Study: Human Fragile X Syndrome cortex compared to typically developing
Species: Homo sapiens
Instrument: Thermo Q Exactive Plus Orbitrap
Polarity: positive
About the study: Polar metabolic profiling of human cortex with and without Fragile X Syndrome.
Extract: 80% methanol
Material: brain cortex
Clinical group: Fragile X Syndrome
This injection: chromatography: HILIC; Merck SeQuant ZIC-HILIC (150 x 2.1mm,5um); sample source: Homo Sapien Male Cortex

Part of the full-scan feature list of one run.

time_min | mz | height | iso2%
6.63 | 260.197 | 2.6e5 | -
6.63 | 479.089 | 2.1e5 | -
6.63 | 358.160 | 6.9e4 | -
6.65 | 638.799 | 5.7e5 | -
6.65 | 638.550 | 5.0e5 | -
6.65 | 197.005 | 3.5e5 | -
6.65 | 166.072 | 2.9e5 | -
6.65 | 254.653 | 2.1e5 | -
6.65 | 639.299 | 1.7e5 | -
6.65 | 688.638 | 1.5e5 | -
6.65 | 852.062 | 1.4e5 | -
6.65 | 222.108 | 1.3e5 | -
6.65 | 856.532 | 1.2e5 | -
6.65 | 856.622 | 1.2e5 | -
6.65 | 190.997 | 1.2e5 | -
6.65 | 212.085 | 1.1e5 | -
6.65 | 221.113 | 1.0e5 | -
6.65 | 198.974 | 9.1e4 | -
6.65 | 252.048 | 7.5e4 | -
6.68 | 246.108 | 5.3e5 | -
6.68 | 340.198 | 2.6e5 | -
6.68 | 281.113 | 1.3e5 | -
6.68 | 126.092 | 9.3e4 | -
6.68 | 373.321 | 8.1e4 | -
6.68 | 757.250 | 6.7e4 | -
6.70 | 638.301 | 2.3e5 | -
6.70 | 176.128 | 2.0e5 | -
6.70 | 80.050 | 1.3e5 | -
6.70 | 116.057 | 1.1e5 | -
6.70 | 527.170 | 8.5e4 | -
6.70 | 176.992 | 6.9e4 | -
6.70 | 120.091 | 6.7e4 | -
6.72 | 155.010 | 2.6e5 | -
6.75 | 90.092 | 4.3e5 | -
6.75 | 104.107 | 3.4e5 | -
6.75 | 279.093 | 3.1e5 | -
6.75 | 856.443 | 2.5e5 | -
6.75 | 135.030 | 2.2e5 | -
6.75 | 143.118 | 2.0e5 | -
6.75 | 116.083 | 2.0e5 | -
6.75 | 159.149 | 1.9e5 | -
6.75 | 159.100 | 1.6e5 | -
6.75 | 156.158 | 1.0e5 | -
6.75 | 270.168 | 9.5e4 | -
6.75 | 79.042 | 7.2e4 | -
6.77 | 851.729 | 2.1e5 | -
6.77 | 324.053 | 2.0e5 | -
6.77 | 477.212 | 1.8e5 | -
6.77 | 146.092 | 1.8e5 | -
6.77 | 153.054 | 1.7e5 | -
6.77 | 343.147 | 1.3e5 | -
6.77 | 245.149 | 1.0e5 | -
6.80 | 247.129 | 2.9e5 | -
6.80 | 215.139 | 2.7e5 | -
6.80 | 212.212 | 2.3e5 | -
6.80 | 174.039 | 1.4e5 | -
6.80 | 157.097 | 1.0e5 | -
6.80 | 220.071 | 8.4e4 | -
6.80 | 139.016 | 8.4e4 | -
6.82 | 207.106 | 2.5e5 | -
6.82 | 323.059 | 2.5e5 | -
6.82 | 517.168 | 1.4e5 | -
6.82 | 328.063 | 1.4e5 | -
6.82 | 219.080 | 1.2e5 | -
6.82 | 605.146 | 1.0e5 | -
6.82 | 285.155 | 8.8e4 | -
6.84 | 688.502 | 3.5e5 | -
6.84 | 188.092 | 1.6e5 | -
6.84 | 690.278 | 1.4e5 | -
6.84 | 341.182 | 1.1e5 | -
6.84 | 98.060 | 1.0e5 | -
6.84 | 747.715 | 9.1e4 | -
6.87 | 146.165 | 6.0e5 | -
6.87 | 172.133 | 2.6e5 | -
6.87 | 747.634 | 1.6e5 | -
6.87 | 211.105 | 1.4e5 | -
6.87 | 171.090 | 1.3e5 | -
6.87 | 220.093 | 7.5e4 | -
6.87 | 285.095 | 7.0e4 | -
6.89 | 126.103 | 2.6e5 | -
6.89 | 118.123 | 1.9e5 | -
6.89 | 327.158 | 1.7e5 | -
6.89 | 160.035 | 1.2e5 | -
6.89 | 71.063 | 8.2e4 | -
6.89 | 89.060 | 5.9e4 | -
6.92 | 319.113 | 3.9e5 | -
6.92 | 290.160 | 2.0e5 | -
6.92 | 747.467 | 6.3e4 | -
6.94 | 856.350 | 1.9e5 | -
6.94 | 219.134 | 1.8e5 | -
6.94 | 116.031 | 1.5e5 | -
6.94 | 96.069 | 9.7e4 | -
6.94 | 215.223 | 9.6e4 | -
6.96 | 226.045 | 4.8e5 | -
6.96 | 116.063 | 3.3e5 | -
6.96 | 116.081 | 2.6e5 | -
6.96 | 747.550 | 1.4e5 | -
6.96 | 690.431 | 1.3e5 | -
6.96 | 186.197 | 1.1e5 | -
6.96 | 91.030 | 7.7e4 | -
6.99 | 215.154 | 5.8e5 | -
6.99 | 276.144 | 3.3e5 | -
6.99 | 112.112 | 3.2e5 | -
6.99 | 252.095 | 2.1e5 | -
6.99 | 196.118 | 1.2e5 | -
6.99 | 103.055 | 1.1e5 | -
6.99 | 268.069 | 9.0e4 | -
6.99 | 120.102 | 8.9e4 | -
6.99 | 142.086 | 8.8e4 | -
6.99 | 116.087 | 7.3e4 | -
7.01 | 230.113 | 3.3e5 | -
7.01 | 121.065 | 2.3e5 | -
7.01 | 75.100 | 2.1e5 | -
7.01 | 204.063 | 1.7e5 | -
7.01 | 235.129 | 1.3e5 | -
7.01 | 212.085 | 1.1e5 | -
7.01 | 125.108 | 9.4e4 | -
7.01 | 183.186 | 9.4e4 | -
7.01 | 115.087 | 9.2e4 | -
7.01 | 252.049 | 8.1e4 | -
7.01 | 256.263 | 8.0e4 | -
7.01 | 122.097 | 6.7e4 | -
7.01 | 188.176 | 6.4e4 | -
7.04 | 119.086 | 4.8e5 | -
7.04 | 118.065 | 4.3e5 | -
7.04 | 218.114 | 2.2e5 | -
7.04 | 204.226 | 1.7e5 | -
7.04 | 186.112 | 1.5e5 | -
7.04 | 279.101 | 1.2e5 | -
7.04 | 240.095 | 1.1e5 | -
7.04 | 253.129 | 1.1e5 | -
7.04 | 137.060 | 9.6e4 | -
7.04 | 245.077 | 8.9e4 | -
7.04 | 356.119 | 8.4e4 | -
7.04 | 128.107 | 8.0e4 | -
7.04 | 251.054 | 7.9e4 | -
7.06 | 137.079 | 5.7e5 | -
7.06 | 107.049 | 1.7e5 | -
7.06 | 279.031 | 1.4e5 | -
7.06 | 182.089 | 8.9e4 | -
7.06 | 236.073 | 8.2e4 | -
7.08 | 261.090 | 2.0e5 | -
7.08 | 201.123 | 1.5e5 | -
7.08 | 190.144 | 1.0e5 | -
7.08 | 124.041 | 8.9e4 | -
7.08 | 165.049 | 8.5e4 | -
7.08 | 193.095 | 8.4e4 | -
7.11 | 371.113 | 5.7e5 | -
7.11 | 161.092 | 4.2e5 | -
7.11 | 224.059 | 2.2e5 | -
7.11 | 274.076 | 1.2e5 | -
7.11 | 365.174 | 1.1e5 | -
7.11 | 373.321 | 7.7e4 | -
7.11 | 199.624 | 6.9e4 | -
7.13 | 416.373 | 3.7e5 | -
7.13 | 162.124 | 2.8e5 | -
7.13 | 162.098 | 1.7e5 | -
7.13 | 366.133 | 1.6e5 | -
7.13 | 224.113 | 1.4e5 | -
7.13 | 205.086 | 1.2e5 | -
7.13 | 134.027 | 1.1e5 | -
7.13 | 214.099 | 1.1e5 | -
7.13 | 200.128 | 9.5e4 | -
7.13 | 195.074 | 9.0e4 | -
7.13 | 97.992 | 8.1e4 | -
7.16 | 407.111 | 3.9e5 | -
7.16 | 285.083 | 3.9e5 | -
7.16 | 87.045 | 2.4e5 | -
7.16 | 177.087 | 2.3e5 | -
7.16 | 266.069 | 2.1e5 | -
7.16 | 199.069 | 1.7e5 | -
7.16 | 158.165 | 1.4e5 | -
7.16 | 226.080 | 9.8e4 | -
7.16 | 216.072 | 9.1e4 | -
7.16 | 423.084 | 8.6e4 | -
7.18 | 136.062 | 4.9e5 | -
7.18 | 284.135 | 2.3e5 | -
7.18 | 323.039 | 2.2e5 | -
7.20 | 102.092 | 5.4e5 | -
7.20 | 163.110 | 5.1e5 | -
7.20 | 213.123 | 5.0e5 | -
7.20 | 596.217 | 3.1e5 | -
7.20 | 690.278 | 2.1e5 | -
7.20 | 103.039 | 2.0e5 | -
7.20 | 197.090 | 1.4e5 | -
7.20 | 330.141 | 1.4e5 | -
7.20 | 128.954 | 1.4e5 | -
7.20 | 85.029 | 8.1e4 | -
7.23 | 274.187 | 4.1e5 | -
7.23 | 248.124 | 2.1e5 | -
7.23 | 176.128 | 1.7e5 | -
7.23 | 207.098 | 1.5e5 | -
7.23 | 690.356 | 1.3e5 | -
7.23 | 164.057 | 1.3e5 | -
7.23 | 130.086 | 1.2e5 | -
7.23 | 143.154 | 1.2e5 | -
7.23 | 275.160 | 1.1e5 | -
7.23 | 428.275 | 9.3e4 | -
7.23 | 383.138 | 9.0e4 | -
7.23 | 206.048 | 9.0e4 | -
7.23 | 747.466 | 7.0e4 | -
7.23 | 245.083 | 5.8e4 | -
7.25 | 162.118 | 4.8e5 | -
7.25 | 151.097 | 1.3e5 | -
7.25 | 416.261 | 1.2e5 | -
7.25 | 80.050 | 8.4e4 | -
7.28 | 162.133 | 2.1e5 | -
7.28 | 247.165 | 1.5e5 | -
7.28 | 384.179 | 1.0e5 | -
7.28 | 188.035 | 8.8e4 | -
7.28 | 214.127 | 7.3e4 | -
7.30 | 87.092 | 1.9e5 | -
7.30 | 144.102 | 1.1e5 | -
7.30 | 125.038 | 1.0e5 | -
7.30 | 112.076 | 9.4e4 | -
7.32 | 243.109 | 6.1e5 | -
7.32 | 148.097 | 1.6e5 | -
7.32 | 181.008 | 1.3e5 | -
7.32 | 658.655 | 1.3e5 | -
7.32 | 133.101 | 5.3e4 | -
7.35 | 666.132 | 5.1e5 | -
7.35 | 166.053 | 4.0e5 | -
7.35 | 82.014 | 3.6e5 | -
7.35 | 596.023 | 1.0e5 | -
7.35 | 307.140 | 8.4e4 | -
7.35 | 149.027 | 7.8e4 | -
7.35 | 277.199 | 6.1e4 | -
7.35 | 277.150 | 4.7e4 | -
7.35 | 72.045 | 4.5e4 | -
7.37 | 380.112 | 2.5e5 | -
7.37 | 148.043 | 1.8e5 | -
7.37 | 369.140 | 1.5e5 | -
7.37 | 688.501 | 1.2e5 | -
7.37 | 129.066 | 1.1e5 | -
7.37 | 289.139 | 1.1e5 | -
7.37 | 147.022 | 9.8e4 | -
7.37 | 688.113 | 7.3e4 | -
7.37 | 243.098 | 7.2e4 | -
7.37 | 192.050 | 6.6e4 | -
7.37 | 143.118 | 5.4e4 | -
7.40 | 279.119 | 5.1e5 | -
7.40 | 246.181 | 3.0e5 | -
7.40 | 161.038 | 2.2e5 | -
7.40 | 233.059 | 1.1e5 | -
7.40 | 333.569 | 9.8e4 | -
7.40 | 156.102 | 6.6e4 | -
7.40 | 246.108 | 5.6e4 | -
7.42 | 574.095 | 2.1e5 | -
7.42 | 402.094 | 1.6e5 | -
7.42 | 140.011 | 7.8e4 | -
7.42 | 261.108 | 7.7e4 | -
7.42 | 89.060 | 7.0e4 | -
7.45 | 114.055 | 8.8e4 | -
7.47 | 203.053 | 5.4e5 | -
7.47 | 155.011 | 9.7e4 | -
7.47 | 188.176 | 5.7e4 | -
7.47 | 306.996 | 5.3e4 | -
7.49 | 270.120 | 3.9e5 | -
7.49 | 173.021 | 3.7e5 | -
7.49 | 160.061 | 2.7e5 | -
7.49 | 690.125 | 1.7e5 | -
7.49 | 285.013 | 1.1e5 | -
7.49 | 347.017 | 7.1e4 | -
7.49 | 292.115 | 6.9e4 | -
7.49 | 306.159 | 5.9e4 | -
7.49 | 278.153 | 5.7e4 | -
7.49 | 334.139 | 4.9e4 | -
7.52 | 291.022 | 2.4e5 | -
7.52 | 147.076 | 1.6e5 | -
7.52 | 344.089 | 1.5e5 | -
7.52 | 747.884 | 1.3e5 | -
7.52 | 256.090 | 8.8e4 | -
7.52 | 583.319 | 8.2e4 | -
7.52 | 169.058 | 6.8e4 | -
7.52 | 269.027 | 5.7e4 | -
7.52 | 422.106 | 5.6e4 | -
7.52 | 251.054 | 4.5e4 | -
7.52 | 302.182 | 4.4e4 | -
7.54 | 259.092 | 1.5e5 | -
7.54 | 162.076 | 9.9e4 | -
7.54 | 218.102 | 8.6e4 | -
7.54 | 220.064 | 6.4e4 | -
7.54 | 324.217 | 6.2e4 | -
7.54 | 115.095 | 4.7e4 | -
7.57 | 322.107 | 5.9e5 | -
7.57 | 277.089 | 3.5e5 | -
7.57 | 406.132 | 2.8e5 | -
7.57 | 658.698 | 7.3e4 | -
7.57 | 193.095 | 7.2e4 | -
7.57 | 389.104 | 7.1e4 | -
7.57 | 401.214 | 5.0e4 | -
7.59 | 270.108 | 3.6e5 | -
7.59 | 304.096 | 2.9e5 | -
7.59 | 276.051 | 2.0e5 | -
7.59 | 234.108 | 1.4e5 | -
7.59 | 201.016 | 1.2e5 | -
7.59 | 172.112 | 9.9e4 | -
7.59 | 76.022 | 9.6e4 | -
7.59 | 747.967 | 8.3e4 | -
7.59 | 218.973 | 7.0e4 | -
7.59 | 297.117 | 6.6e4 | -
7.59 | 220.118 | 5.5e4 | -
7.59 | 232.170 | 5.3e4 | -
7.62 | 144.982 | 5.6e5 | -
7.62 | 146.980 | 3.1e5 | -
7.62 | 174.087 | 3.0e5 | -
7.62 | 279.093 | 2.6e5 | -
7.62 | 248.113 | 2.4e5 | -
7.62 | 351.158 | 2.2e5 | -
7.62 | 747.635 | 1.9e5 | -
7.62 | 275.135 | 1.8e5 | -
7.62 | 183.186 | 1.4e5 | -
7.62 | 221.042 | 1.4e5 | -
7.62 | 137.107 | 1.2e5 | -
7.62 | 94.066 | 1.1e5 | -
7.62 | 159.075 | 8.7e4 | -
7.62 | 218.048 | 8.6e4 | -
7.62 | 115.087 | 7.7e4 | -
7.62 | 293.063 | 7.6e4 | -
7.62 | 144.138 | 7.1e4 | -
7.62 | 100.022 | 6.4e4 | -
7.62 | 160.043 | 5.9e4 | -
7.62 | 101.108 | 5.9e4 | -
7.62 | 109.102 | 4.9e4 | -
7.64 | 236.113 | 2.5e5 | -
7.64 | 747.801 | 1.5e5 | -
7.64 | 333.213 | 1.4e5 | -
7.64 | 237.135 | 1.4e5 | -
7.64 | 185.053 | 1.0e5 | -
7.64 | 300.165 | 9.8e4 | -
7.64 | 688.545 | 8.6e4 | -
7.64 | 147.169 | 5.8e4 | -
7.64 | 89.071 | 5.2e4 | -
7.66 | 309.042 | 1.1e5 | -
7.66 | 222.043 | 9.8e4 | -
7.66 | 249.037 | 9.0e4 | -
7.66 | 330.058 | 8.6e4 | -
7.66 | 246.082 | 8.5e4 | -
7.66 | 204.098 | 8.2e4 | -
7.66 | 133.105 | 5.5e4 | -
7.66 | 188.130 | 5.5e4 | -
7.66 | 274.176 | 5.4e4 | -
7.66 | 187.071 | 5.1e4 | -
7.66 | 159.157 | 4.9e4 | -
7.66 | 185.165 | 4.5e4 | -
7.69 | 192.087 | 4.3e5 | -
7.69 | 163.071 | 1.5e5 | -
7.69 | 147.065 | 1.5e5 | -
7.69 | 346.124 | 1.0e5 | -
7.69 | 120.089 | 5.3e4 | -
7.71 | 260.172 | 5.1e5 | -
7.71 | 183.086 | 3.2e5 | -
7.71 | 284.197 | 1.9e5 | -
7.71 | 230.186 | 1.7e5 | -
7.71 | 214.071 | 1.4e5 | -
7.71 | 213.084 | 1.3e5 | -
7.71 | 690.047 | 1.2e5 | -
7.71 | 219.098 | 8.4e4 | -
7.71 | 231.097 | 8.1e4 | -
7.71 | 172.097 | 7.9e4 | -
7.71 | 316.285 | 5.5e4 | -
7.74 | 314.084 | 4.0e5 | -
7.74 | 230.113 | 2.2e5 | -
7.74 | 146.081 | 1.8e5 | -
7.74 | 690.432 | 1.7e5 | -
7.74 | 157.097 | 1.2e5 | -
7.74 | 125.108 | 8.2e4 | -
7.74 | 127.087 | 6.4e4 | -
7.76 | 174.076 | 5.4e5 | -
7.76 | 337.160 | 2.4e5 | -
7.76 | 128.071 | 2.2e5 | -
7.76 | 362.101 | 1.8e5 | -
7.76 | 206.048 | 1.4e5 | -
7.76 | 165.076 | 1.3e5 | -
7.76 | 332.117 | 1.0e5 | -
7.76 | 815.416 | 9.1e4 | -
7.76 | 85.029 | 6.9e4 | -
7.78 | 129.139 | 3.7e5 | -
7.78 | 111.044 | 1.4e5 | -
7.78 | 313.151 | 1.4e5 | -
7.78 | 747.550 | 1.1e5 | -
7.78 | 142.123 | 8.6e4 | -
7.78 | 109.076 | 7.8e4 | -
7.81 | 332.095 | 6.1e5 | -
7.81 | 203.139 | 4.1e5 | -
7.81 | 248.143 | 3.7e5 | -
7.81 | 263.074 | 2.9e5 | -
7.81 | 295.096 | 2.8e5 | -
7.81 | 129.055 | 2.6e5 | -
7.81 | 815.692 | 2.4e5 | -
7.81 | 320.052 | 2.0e5 | -
7.81 | 228.108 | 1.6e5 | -
7.81 | 308.091 | 1.2e5 | -
7.81 | 116.107 | 1.2e5 | -
7.81 | 256.081 | 1.2e5 | -
7.81 | 84.012 | 5.9e4 | -
7.83 | 95.061 | 3.0e5 | -
7.83 | 337.079 | 3.0e5 | -
7.83 | 148.060 | 2.2e5 | -
7.83 | 355.170 | 2.0e5 | -
